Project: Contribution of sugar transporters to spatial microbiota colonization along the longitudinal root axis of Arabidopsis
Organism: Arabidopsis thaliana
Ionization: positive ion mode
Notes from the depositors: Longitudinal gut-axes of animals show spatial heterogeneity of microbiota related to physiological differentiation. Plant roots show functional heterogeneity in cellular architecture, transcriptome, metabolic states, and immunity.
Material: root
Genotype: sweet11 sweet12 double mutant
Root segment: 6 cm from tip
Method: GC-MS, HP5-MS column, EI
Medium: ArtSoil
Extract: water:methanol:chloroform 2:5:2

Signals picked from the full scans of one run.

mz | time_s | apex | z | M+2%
198.0 | 526 | 2.2e3 | - | -
228.0 | 527 | 1.7e3 | - | -
68.0 | 527 | 2.0e3 | - | -
211.1 | 527 | 5.0e3 | 1 | 8
280.0 | 527 | 1.5e3 | - | -
236.0 | 527 | 1.3e3 | - | -
195.0 | 527 | 1.2e3 | - | -
265.0 | 527 | 1.7e3 | - | -
252.0 | 527 | 1.2e3 | - | -
185.0 | 527 | 1.8e3 | - | -
266.9 | 528 | 9.2e2 | - | -
152.9 | 528 | 1.3e3 | - | -
340.9 | 528 | 2.5e3 | 1 | -
342.9 | 528 | 9.1e2 | - | -
429.0 | 528 | 1.4e3 | 1 | -
231.1 | 529 | 6.1e3 | 1 | 11
106.0 | 530 | 3.3e3 | - | -
136.0 | 530 | 5.1e3 | 1 | 8
129.0 | 532 | 3.0e3 | - | -
173.0 | 532 | 2.8e3 | - | -
177.0 | 532 | 9.0e2 | - | -
128.0 | 532 | 1.5e3 | - | -
116.0 | 532 | 1.4e3 | - | -
221.0 | 532 | 1.3e3 | - | -
146.1 | 532 | 5.3e3 | - | -
100.0 | 532 | 4.3e3 | - | -
232.1 | 532 | 2.9e3 | - | -
220.0 | 532 | 2.7e3 | - | -
86.0 | 532 | 1.6e3 | - | -
210.9 | 532 | 1.3e3 | - | -
260.0 | 532 | 1.2e3 | - | -
233.1 | 532 | 1.1e3 | - | -
114.0 | 532 | 1.0e3 | - | -
132.0 | 532 | 3.7e3 | - | -
95.0 | 532 | 1.3e3 | - | -
170.0 | 532 | 1.2e3 | - | -
248.0 | 532 | 9.9e2 | - | -
183.0 | 534 | 1.7e3 | - | -
155.0 | 534 | 9.8e2 | - | -
216.0 | 534 | 1.5e3 | - | -
